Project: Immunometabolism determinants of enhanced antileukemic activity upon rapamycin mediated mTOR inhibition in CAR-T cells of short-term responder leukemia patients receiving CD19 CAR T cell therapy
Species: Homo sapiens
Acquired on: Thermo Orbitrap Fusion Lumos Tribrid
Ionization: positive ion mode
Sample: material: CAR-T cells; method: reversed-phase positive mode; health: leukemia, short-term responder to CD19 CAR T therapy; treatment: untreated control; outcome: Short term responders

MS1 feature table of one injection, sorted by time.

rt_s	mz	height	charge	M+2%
856	559.3090	3.9e5	-	-
856	421.2205	3.2e5	-	-
856	659.4820	9.7e5	2	-
856	404.2281	3.9e5	-	-
856	499.2891	3.8e5	-	-
856	276.1806	3.8e5	-	-
856	421.2595	3.1e5	-	-
857	337.2371	3.7e5	-	-
857	479.3356	3.2e5	-	-
858	554.2877	1.7e6	-	-
858	446.3116	3.5e5	-	-
858	587.3040	3.5e5	-	-
858	421.2936	3.4e5	-	-
858	455.2644	4.7e5	-	-
858	349.1999	4.0e5	-	-
858	391.2842	3.4e5	-	-
859	377.2669	7.9e5	-	-
859	359.1680	4.2e5	-	-
859	379.2835	4.2e5	-	-
859	145.1012	3.9e5	-	-
859	858.4942	3.8e5	-	-
859	398.3266	3.2e5	-	-
859	568.3388	1.1e6	1	-
859	203.1430	4.1e5	-	-
859	184.0734	3.3e5	-	-
859	365.1357	3.1e5	-	-
860	637.4685	1.5e6	2	-
860	372.3107	6.2e5	-	-
860	451.3042	5.5e5	-	-
860	167.0703	4.3e5	-	-
860	316.2120	3.5e5	-	-
860	591.2990	3.3e5	-	-
861	642.3615	1.6e6	-	-
861	163.0753	9.5e5	-	-
861	483.2947	5.0e5	-	-
861	298.2743	4.8e5	-	-
861	433.2930	4.4e5	-	-
861	214.2165	4.3e5	-	-
861	485.2361	4.0e5	-	-
861	376.1965	3.6e5	-	-
861	285.1319	3.5e5	-	-
861	424.2541	3.2e5	-	-
861	263.1643	3.2e5	-	-
861	394.3292	7.4e5	-	-
861	207.1012	6.5e5	-	-
861	397.2933	6.2e5	-	-
861	309.1313	5.4e5	-	-
861	638.4717	5.0e5	-	-
861	411.3107	4.9e5	-	-
861	489.2306	4.8e5	-	-
861	417.2101	4.6e5	-	-
861	271.1156	4.6e5	-	-
861	338.2174	4.6e5	-	-
861	371.1680	4.5e5	-	-
861	467.3000	4.5e5	-	-
861	428.3372	4.4e5	-	-
861	165.1274	4.3e5	-	-
861	571.3095	4.2e5	-	-
861	407.2786	3.9e5	-	-
861	550.3222	3.7e5	-	-
861	725.5579	3.4e5	-	-
861	395.1678	3.4e5	-	-
861	137.0597	3.4e5	-	-
861	388.2693	3.3e5	-	-
861	279.1954	3.2e5	-	-
861	518.3329	3.0e5	-	-
862	372.3472	1.5e6	1	-
862	354.3366	1.1e6	-	-
862	848.6299	6.2e5	-	-
862	437.2148	5.6e5	-	-
862	100.0135	4.5e5	-	-
862	207.0175	4.0e5	-	-
862	449.3259	3.9e5	-	-
862	523.2889	3.8e5	-	-
862	154.9902	1.9e6	-	-
862	363.2894	9.6e5	-	-
862	643.3658	7.5e5	-	-
862	389.2688	6.3e5	-	-
862	265.2527	4.9e5	-	-
862	497.2360	3.9e5	-	-
862	286.1651	3.5e5	-	-
862	321.2790	3.2e5	-	-
863	449.2890	3.6e5	-	-
863	290.1966	3.5e5	-	-
863	421.2596	3.4e5	-	-
864	692.3774	2.1e6	1	-
864	223.9886	9.1e5	-	-
864	111.0440	3.9e5	-	-
864	299.1855	3.6e5	-	-
864	309.2791	1.1e6	-	-
864	277.1797	8.7e5	-	-
864	291.2685	7.6e5	-	-
864	531.4077	7.3e5	-	-
864	413.2158	5.6e5	-	-
864	811.6688	5.4e5	-	-
864	447.0996	5.1e5	-	-
864	446.2751	4.3e5	-	-
864	566.3187	3.7e5	-	-
864	423.2740	3.6e5	-	-
864	421.3312	3.5e5	-	-
864	534.3276	3.4e5	-	-
865	615.4554	2.0e6	2	-
865	387.2895	5.5e5	-	-
865	320.1704	3.9e5	-	-
865	365.3051	3.8e5	-	-
865	467.2254	3.8e5	-	-
865	184.0734	3.7e5	-	-
865	393.2286	3.7e5	-	-
865	256.1544	3.7e5	-	-
865	495.3292	3.1e5	-	-
865	479.2626	3.1e5	-	-
865	516.3533	3.1e5	-	-
866	368.4250	2.2e6	1	-
866	111.5217	7.7e5	-	-
866	649.4010	5.5e5	-	-
866	357.1522	5.2e5	-	-
866	265.1798	4.2e5	-	-
866	519.2775	3.8e5	-	-
866	169.1223	3.6e5	-	-
866	112.5197	3.4e5	-	-
867	454.2930	8.3e5	-	-
867	511.2514	4.8e5	-	-
867	523.2890	4.5e5	-	-
867	339.2713	3.9e5	-	-
867	549.4161	3.8e5	-	-
867	358.2949	3.7e5	-	-
867	504.2808	3.7e5	-	-
867	253.2163	5.2e5	-	-
867	251.2006	5.1e5	-	-
867	427.2687	4.6e5	-	-
867	576.4113	4.4e5	-	-
867	481.2791	4.0e5	-	-
867	243.1230	3.6e5	-	-
867	343.7875	3.5e5	-	-
868	313.1202	1.5e6	-	-
868	453.2477	4.7e5	-	-
868	757.5578	3.8e5	-	-
868	546.4884	3.8e5	-	-
868	158.9613	3.2e5	-	-
868	546.3999	3.0e5	-	-
868	593.4423	1.6e6	2	-
868	386.2091	9.5e5	-	-
868	269.2111	9.0e5	-	-
868	367.2841	7.3e5	-	-
868	792.5530	6.3e5	-	-
868	488.3580	6.2e5	-	-
868	495.2978	5.2e5	-	-
868	100.0136	4.5e5	-	-
868	371.2055	4.5e5	-	-
868	532.3849	4.4e5	-	-
868	337.2019	4.3e5	-	-
868	263.1640	4.0e5	-	-
868	155.0703	3.9e5	-	-
868	533.2571	3.4e5	-	-
869	556.3032	1.3e6	-	-
869	444.3322	7.1e5	-	-
869	471.2201	6.5e5	-	-
869	400.3059	5.7e5	-	-
869	398.3265	5.2e5	-	-
869	200.2009	4.7e5	-	-
869	330.1607	4.7e5	-	-
869	299.2584	4.5e5	-	-
869	286.2378	4.4e5	-	-
869	222.1491	4.3e5	-	-
869	396.2808	4.3e5	-	-
869	550.3224	3.6e5	-	-
869	571.3092	3.3e5	-	-
870	219.1744	6.9e5	-	-
870	781.5548	6.7e5	-	-
870	423.3102	3.6e5	-	-
870	180.1019	3.5e5	-	-
870	101.5087	3.3e5	-	-
870	381.2999	7.1e5	-	-
870	756.5538	6.6e5	-	-
870	339.2165	5.6e5	-	-
870	221.1174	4.9e5	-	-
870	445.2414	4.8e5	-	-
870	410.2750	3.9e5	-	-
870	316.2121	3.8e5	-	-
870	489.2306	3.7e5	-	-
870	329.0053	3.0e5	-	-
871	360.3109	8.9e5	-	-
871	497.2362	4.1e5	-	-
871	289.1648	3.7e5	-	-
871	394.3292	1.0e6	-	-
871	520.3397	7.2e5	-	-
871	752.5583	7.1e5	-	-
871	858.4938	6.6e5	-	-
871	525.3374	5.1e5	-	-
871	423.1993	5.0e5	-	-
871	267.2319	4.7e5	-	-
871	138.0994	3.5e5	-	-
871	344.2430	3.5e5	-	-
871	107.0855	3.2e5	-	-
871	286.1649	3.2e5	-	-
872	354.3367	1.5e6	-	-
872	729.5908	1.3e6	-	-
872	571.9307	1.0e6	2	-
872	366.2999	5.5e5	-	-
872	573.2882	5.4e5	-	-
872	365.2677	5.4e5	-	-
872	807.5716	5.2e5	-	-
872	258.2428	5.1e5	-	-
872	439.2698	4.6e5	-	-
872	412.3425	4.3e5	-	-
872	406.2804	4.0e5	-	-
872	415.2323	3.7e5	-	-
872	796.5840	3.3e5	-	-
873	397.2219	6.6e5	-	-
873	411.2742	5.1e5	-	-
873	340.3209	5.0e5	-	-
873	293.2114	4.3e5	-	-
873	307.1529	4.2e5	-	-
873	421.2604	4.0e5	-	-
873	149.0233	2.2e6	-	-
873	259.1694	1.3e6	-	-
873	214.2165	4.8e5	-	-
873	417.2100	3.8e5	-	-
873	794.5681	3.5e5	-	-
873	258.1700	3.4e5	-	-
873	112.5196	3.2e5	-	-
874	571.4292	1.4e6	-	-
874	342.3003	1.1e6	-	-
874	465.4302	6.6e5	-	-
874	397.2933	5.7e5	-	-
874	521.3443	5.6e5	-	-
874	349.2732	5.6e5	-	-
874	257.1384	5.0e5	-	-
874	379.2838	4.9e5	-	-
874	511.2515	4.9e5	-	-
874	366.2122	3.8e5	-	-
874	357.3000	9.3e5	-	-
874	169.9773	4.3e5	-	-
874	191.1431	3.4e5	-	-
875	525.1804	1.8e6	-	-
875	371.1011	1.6e6	-	-
875	299.0619	9.2e5	-	-
875	248.0590	9.1e5	-	-
875	149.0449	5.7e5	-	-
875	265.2526	5.5e5	-	-
875	359.1680	4.6e5	-	-
875	122.0995	4.2e5	-	-
875	229.1436	3.7e5	-	-
876	389.1118	1.9e6	-	-
876	542.2068	1.3e6	-	-
876	761.5837	1.1e6	-	-
876	149.6183	7.7e5	-	-
876	149.5998	6.0e5	-	-
876	805.5548	5.2e5	-	-
876	149.6228	5.1e5	-	-
876	363.2193	5.0e5	-	-
876	427.1942	4.4e5	-	-
876	998.2877	3.9e5	-	-
876	145.1012	3.9e5	-	-
876	429.2100	3.6e5	-	-
876	786.6571	3.4e5	-	-
876	307.2634	8.2e5	-	-
876	284.9109	5.4e5	-	-
876	575.3035	4.4e5	-	-
877	549.4162	1.2e6	2	-
877	533.2568	4.6e5	-	-
877	477.2304	4.6e5	-	-
877	508.3118	3.2e5	-	-
877	325.2739	7.6e5	-	-
877	542.4051	4.9e5	-	-
877	255.2318	4.3e5	-	-
877	297.2065	4.3e5	-	-
877	435.3093	4.2e5	-	-
877	485.2362	3.7e5	-	-
877	351.3255	3.6e5	-	-
878	416.3374	6.0e5	-	-
878	425.3264	5.4e5	-	-
878	552.3063	5.4e5	-	-
878	557.2933	4.6e5	-	-
878	214.2529	4.3e5	-	-
878	225.1487	4.2e5	-	-
879	389.3052	1.9e6	-	-
879	178.2870	6.2e5	-	-
879	570.3558	6.1e5	-	-
879	515.2831	5.0e5	-	-
879	527.4032	4.9e5	-	-
879	169.1223	4.4e5	-	-
879	344.2428	4.2e5	-	-
879	393.2998	6.0e5	-	-
879	504.3171	3.8e5	-	-
879	451.3415	3.2e5	-	-
880	283.2633	9.9e5	-	-
880	111.5218	8.8e5	-	-
880	299.1856	4.7e5	-	-
880	403.2322	3.7e5	-	-
880	365.3049	7.2e5	-	-
880	391.2833	7.1e5	-	-
880	515.2463	5.4e5	-	-
880	172.9564	4.7e5	-	-
880	194.1176	4.5e5	-	-
880	532.3072	4.4e5	-	-
880	107.0855	3.4e5	-	-
881	780.5517	1.2e6	-	-
881	351.2894	7.8e5	-	-
881	787.6680	5.8e5	-	-
881	427.2692	5.6e5	-	-
881	414.3580	5.3e5	-	-
881	776.5591	5.2e5	-	-
881	333.2791	5.0e5	-	-
881	366.2486	4.7e5	-	-
881	185.1173	4.5e5	-	-
881	267.2320	4.5e5	-	-
881	812.6148	4.3e5	-	-
881	158.1539	4.2e5	-	-
881	459.2576	4.1e5	-	-
881	456.3684	3.9e5	-	-
881	279.1954	3.8e5	-	-
881	412.3417	3.3e5	-	-
881	337.2738	2.2e6	1	-
881	369.2998	1.1e6	-	-
881	343.2857	9.5e5	-	-
881	373.2948	9.3e5	-	-
881	196.0055	5.6e5	-	-
881	442.3530	5.3e5	-	-
881	453.2095	4.7e5	-	-
881	269.2112	4.6e5	-	-
881	293.2112	4.6e5	-	-
881	253.2163	4.5e5	-	-
881	481.2790	4.3e5	-	-
881	495.2575	4.0e5	-	-
881	184.0735	3.5e5	-	-
881	757.5577	3.2e5	-	-
882	194.0093	1.3e6	-	-
882	390.3216	1.3e6	1	-
882	505.3898	5.8e5	-	-
882	100.0135	5.7e5	-	-
882	262.1649	5.6e5	-	-
882	207.0175	5.0e5	-	-
882	319.1945	3.2e5	-	-
883	814.6872	6.5e5	-	-
883	472.3632	5.6e5	-	-
883	309.1314	4.4e5	-	-
883	286.1650	4.2e5	-	-
883	143.9589	4.1e5	-	-
883	165.1274	4.0e5	-	-
883	395.1682	3.7e5	-	-
883	318.2277	3.6e5	-	-
883	477.2307	3.4e5	-	-
883	539.3202	3.4e5	-	-
883	497.2361	4.4e5	-	-
883	534.3274	4.1e5	-	-
883	207.1016	3.9e5	-	-
883	351.2531	3.8e5	-	-
883	226.1803	3.4e5	-	-
883	282.9104	3.1e5	-	-
884	854.5832	5.8e5	-	-
884	428.3372	5.5e5	-	-
884	369.1250	5.3e5	-	-
884	302.1599	4.3e5	-	-
884	386.2899	3.7e5	-	-
884	251.2007	3.6e5	-	-
884	730.5939	6.5e5	-	-
884	224.0564	6.0e5	-	-
884	359.2066	4.6e5	-	-
884	167.0703	4.5e5	-	-
884	381.2998	4.4e5	-	-
884	180.1020	4.2e5	-	-
884	470.2594	4.1e5	-	-
884	471.2580	4.0e5	-	-
884	163.1481	3.5e5	-	-
885	766.5329	1.0e6	1	-
885	281.2475	7.0e5	-	-
885	787.6031	6.9e5	-	-
885	785.6532	6.5e5	-	-
885	810.5566	6.5e5	-	-
885	766.5737	4.5e5	-	-
885	100.0132	4.5e5	-	-
885	455.2647	4.2e5	-	-
885	327.2167	4.2e5	-	-
885	411.2748	3.7e5	-	-
885	531.2778	3.6e5	-	-
885	444.3321	3.3e5	-	-
886	226.1593	2.1e6	1	-
886	406.7481	5.3e5	-	-
886	522.2911	5.0e5	-	-
886	285.1323	4.2e5	-	-
886	474.3063	4.0e5	-	-
886	415.2327	4.0e5	-	-
886	197.1536	3.8e5	-	-
886	214.2530	3.6e5	-	-
886	484.2757	3.0e5	-	-
886	299.2584	1.7e6	-	-
886	531.3277	6.4e5	-	-
886	370.3315	5.9e5	-	-
886	807.5718	5.2e5	-	-
886	335.2581	5.2e5	-	-
886	411.2372	4.7e5	-	-
886	796.5837	4.3e5	-	-
886	343.2114	4.1e5	-	-
886	174.9568	3.8e5	-	-
886	433.3312	3.5e5	-	-
887	722.5051	1.1e6	-	-
887	413.1785	5.0e5	-	-
887	467.3007	4.9e5	-	-
887	555.2783	4.3e5	-	-
